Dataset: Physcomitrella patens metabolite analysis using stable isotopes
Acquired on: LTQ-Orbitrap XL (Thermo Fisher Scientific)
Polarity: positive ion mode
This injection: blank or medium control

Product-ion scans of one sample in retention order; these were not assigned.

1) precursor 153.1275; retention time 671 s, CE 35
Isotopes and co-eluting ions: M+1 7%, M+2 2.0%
peakList:
- [71.0856, 2]
- [81.0785, 4]
- [93.1049, 10]
- [97.1206, 5]
- [109.0466, 59]
- [111.1156, 11]
- [112.0901, 9]
- [124.9645, 9]
- [125.9863, 4]
- [130.0172, 2]
- [135.1560, 100]
- [137.0132, 3]

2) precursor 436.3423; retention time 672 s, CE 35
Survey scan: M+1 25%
peakList:
- [390.9559, 100]

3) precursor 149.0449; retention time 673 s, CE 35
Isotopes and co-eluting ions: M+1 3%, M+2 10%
peakList:
- [121.0825, 7]
- [131.0807, 2]
- [133.0741, 100]

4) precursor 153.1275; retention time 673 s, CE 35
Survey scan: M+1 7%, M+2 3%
peakList:
- [81.1031, 5]
- [93.0587, 11]
- [95.0600, 35]
- [97.1345, 4]
- [107.1474, 12]
- [109.1374, 50]
- [111.0920, 11]
- [112.0940, 6]
- [126.0611, 3]
- [135.1744, 100]

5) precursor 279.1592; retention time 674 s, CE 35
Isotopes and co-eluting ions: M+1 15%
peakList:
- [149.0265, 25]
- [167.1464, 12]
- [201.1259, 22]
- [204.9528, 100]
- [219.1912, 2]
- [221.0901, 2]
- [223.2817, 2]
- [235.1132, 5]
- [237.8831, 31]
- [243.2773, 2]
- [261.1752, 16]

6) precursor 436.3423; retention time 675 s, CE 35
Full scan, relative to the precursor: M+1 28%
peakList:
- [391.1769, 100]
- [417.7966, 4]

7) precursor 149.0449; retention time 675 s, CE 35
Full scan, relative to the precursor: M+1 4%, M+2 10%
peakList:
- [93.0684, 5]
- [107.0912, 4]
- [131.0383, 4]
- [133.0793, 100]

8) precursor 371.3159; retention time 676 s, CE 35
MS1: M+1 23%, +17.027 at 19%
peakList:
- [111.0925, 13]
- [128.9479, 58]
- [146.9784, 75]
- [241.0785, 43]
- [259.0410, 100]
- [273.1501, 2]
- [324.8387, 5]
- [329.3240, 6]
- [330.1394, 17]
- [334.7361, 3]
- [347.7607, 4]
- [353.2088, 20]
- [354.6561, 14]
- [355.2762, 37]

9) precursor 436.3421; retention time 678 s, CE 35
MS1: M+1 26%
peakList:
- [149.1210, 3]
- [390.9118, 100]

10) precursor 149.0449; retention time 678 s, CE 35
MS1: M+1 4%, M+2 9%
peakList:
- [93.0618, 4]
- [121.0205, 9]
- [133.0269, 100]

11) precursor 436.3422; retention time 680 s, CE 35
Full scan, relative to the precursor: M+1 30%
peakList:
- [390.9152, 100]

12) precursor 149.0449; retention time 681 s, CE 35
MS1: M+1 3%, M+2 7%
peakList:
- [93.0552, 2]
- [121.1068, 6]
- [131.0016, 3]
- [132.9908, 100]
